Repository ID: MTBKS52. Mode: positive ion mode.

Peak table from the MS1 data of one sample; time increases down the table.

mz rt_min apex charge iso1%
112.960 0.10 1.6e1 - -
130.012 0.10 1.1e1 - -
156.972 0.10 1.0e1 - -
139.030 0.11 1.1e1 - -
163.940 0.11 9.1e0 - -
130.971 0.13 4.5e1 - -
158.005 0.20 2.0e1 - -
159.971 0.21 1.2e1 - -
145.931 0.25 2.5e1 - -
107.951 0.25 1.0e1 - -
117.939 0.28 2.3e1 - -
111.022 0.28 9.1e0 - -
135.952 0.30 1.3e1 - -
139.970 0.32 1.1e1 - -
142.963 0.34 1.7e1 - -
158.009 0.35 1.9e1 - -
114.972 0.38 1.1e1 - -
145.931 0.40 1.8e1 - -
258.886 0.40 1.2e1 - -
163.944 0.44 9.1e0 - -
111.027 0.46 9.1e0 - -
117.936 0.47 2.2e1 - -
130.973 0.49 3.2e1 - -
145.934 0.49 2.4e1 - -
112.959 0.51 1.1e1 - -
102.013 0.53 1.1e1 - -
130.010 0.54 1.0e1 - -
118.947 0.55 1.5e1 - -
158.005 0.55 1.2e1 - -
130.971 0.56 3.9e1 - -
186.961 0.56 3.1e1 - -
107.953 0.57 9.1e0 - -
128.952 0.59 3.3e1 - -
158.010 0.59 1.4e1 - -
107.958 0.62 1.0e1 - -
145.938 0.63 2.9e1 - -
139.968 0.63 1.2e1 1 17
113.967 0.64 4.5e1 - -
143.966 0.64 1.7e1 - -
146.168 0.68 3.4e1 - -
133.004 0.69 2.5e1 - -
783.833 0.69 1.6e1 - -
203.925 0.69 1.5e1 - -
555.862 0.70 5.1e1 - -
296.951 0.70 4.4e1 - -
610.887 0.70 3.7e1 - -
496.914 0.70 3.5e1 - -
703.796 0.70 2.9e1 - -
530.863 0.70 2.3e1 - -
130.019 0.70 2.3e1 - -
473.835 0.70 1.7e1 - -
742.811 0.70 9.1e0 - -
702.802 0.71 5.1e1 - -
244.874 0.71 5.1e1 - -
524.906 0.71 5.0e1 - -
100.027 0.71 4.7e1 - -
442.880 0.71 4.1e1 - -
300.909 0.71 4.1e1 - -
301.902 0.71 3.8e1 - -
556.857 0.71 3.0e1 - -
498.915 0.71 2.9e1 - -
446.836 0.71 2.8e1 - -
116.987 0.71 2.8e1 - -
105.006 0.71 2.7e1 - -
475.781 0.71 2.3e1 - -
115.990 0.71 2.2e1 - -
497.915 0.71 2.0e1 - -
600.807 0.71 1.4e1 - -
715.767 0.71 1.1e1 - -
814.789 0.71 9.1e0 - -
215.921 0.72 5.2e1 - -
153.038 0.72 2.9e1 - -
263.939 0.72 2.7e1 - -
152.040 0.72 2.5e1 - -
265.939 0.72 2.5e1 - -
203.975 0.72 1.7e1 - -
330.855 0.73 3.2e1 - -
233.928 0.73 2.2e1 - -
123.045 0.74 3.1e1 - -
762.670 0.77 5.0e1 - -
1241.430 0.77 3.7e1 - -
999.538 0.78 4.9e1 - -
1268.438 0.78 4.8e1 - -
1520.316 0.78 4.4e1 - -
921.563 0.79 3.4e1 - -
1286.406 0.79 5.3e1 - -
949.560 0.79 4.1e1 - -
1285.412 0.79 3.7e1 - -
1496.302 0.79 3.5e1 - -
1375.362 0.79 3.5e1 - -
1341.394 0.79 3.5e1 - -
176.897 0.83 3.6e1 - -
120.067 0.85 4.2e1 - -
298.995 0.85 4.1e1 - -
130.971 0.87 1.9e1 - -
277.040 0.87 1.9e1 - -
252.978 0.88 3.5e1 - -
249.041 0.90 3.3e1 - -
159.055 0.90 3.2e1 - -
513.133 0.90 2.7e1 - -
111.047 0.92 3.4e1 - -
427.099 0.93 4.6e1 - -
1189.445 0.93 4.5e1 1 60
161.097 0.93 3.7e1 - -
1080.280 0.94 5.0e1 - -
885.256 0.94 4.6e1 - -
527.159 0.94 3.7e1 - -
112.051 0.94 2.5e1 - -
837.150 0.95 4.0e1 - -
115.042 0.95 3.6e1 - -
448.178 0.95 2.9e1 - -
231.102 0.95 2.9e1 - -
189.047 0.95 2.6e1 - -
370.081 0.95 2.3e1 - -
777.127 0.95 1.6e1 - -
836.136 0.96 5.2e1 1 78
414.049 0.96 4.4e1 - -
136.066 0.96 3.1e1 - -
152.061 0.96 3.0e1 - -
294.003 0.96 2.1e1 - -
378.027 0.96 1.7e1 - -
1141.250 0.96 1.2e1 - -
859.135 0.97 3.9e1 - -
324.010 0.97 1.9e1 - -
499.111 0.97 1.3e1 - -
553.058 0.98 1.8e1 - -
519.016 0.98 1.3e1 - -
530.078 0.99 1.6e1 - -
210.945 1.00 1.8e1 - -
460.210 1.01 3.9e1 - -
143.034 1.01 1.3e1 - -
396.047 1.01 5.0e1 - -
494.025 1.02 1.0e1 - -
393.989 1.03 1.7e1 - -
333.965 1.04 1.9e1 - -
157.024 1.06 2.3e1 - -
230.993 1.06 1.8e1 - -
159.952 1.06 1.2e1 - -
128.953 1.07 1.9e1 - -
114.973 1.07 1.2e1 - -
431.952 1.07 9.1e0 - -
247.044 1.07 3.8e1 - -
145.969 1.08 9.1e0 - -
185.010 1.09 3.4e1 - -
189.047 1.09 1.9e1 - -
177.961 1.09 9.1e0 - -
460.204 1.10 1.0e1 - -
277.039 1.12 4.9e1 - -
321.963 1.12 2.3e1 - -
265.023 1.12 1.6e1 - -
324.983 1.12 9.0e0 - -
157.015 1.12 2.9e1 - -
348.078 1.12 2.5e1 - -
363.004 1.13 3.1e1 - -
147.081 1.15 1.2e1 - -
277.043 1.16 3.7e1 - -
141.960 1.16 3.3e1 - -
325.047 1.16 2.7e1 - -
261.054 1.16 1.6e1 - -
129.018 1.18 1.0e1 - -
104.110 1.21 3.2e1 - -
113.966 1.23 2.8e1 - -
115.041 1.23 1.1e1 - -
152.061 1.26 2.6e1 - -
148.066 1.28 1.3e1 - -
346.977 1.28 9.1e0 - -
101.028 1.29 2.1e1 - -
406.994 1.29 1.0e1 - -
356.162 1.29 2.6e1 - -
136.065 1.30 4.5e1 - -
130.088 1.30 1.8e1 - -
161.096 1.31 3.5e1 - -
349.969 1.31 1.0e1 - -
189.042 1.32 2.5e1 - -
104.109 1.33 2.3e1 - -
124.043 1.33 2.2e1 - -
115.039 1.33 1.3e1 - -
143.962 1.34 1.9e1 - -
129.023 1.34 1.3e1 - -
141.963 1.35 4.5e1 - -
158.965 1.35 3.4e1 - -
463.989 1.35 1.0e1 - -
462.984 1.36 1.8e1 - -
261.054 1.36 1.0e1 - -
322.090 1.38 2.5e1 - -
281.051 1.38 1.2e1 - -
247.052 1.38 1.1e1 - -
303.972 1.39 1.0e1 - -
104.055 1.41 2.8e1 - -
229.160 1.41 1.0e1 - -
158.968 1.42 3.7e1 - -
189.041 1.42 1.4e1 - -
151.062 1.42 1.4e1 - -
186.963 1.42 9.1e0 - -
308.094 1.45 1.7e1 - -
117.939 1.45 1.2e1 - -
381.084 1.45 9.1e0 - -
185.017 1.46 2.3e1 - -
123.014 1.46 1.7e1 - -
329.941 1.46 1.7e1 - -
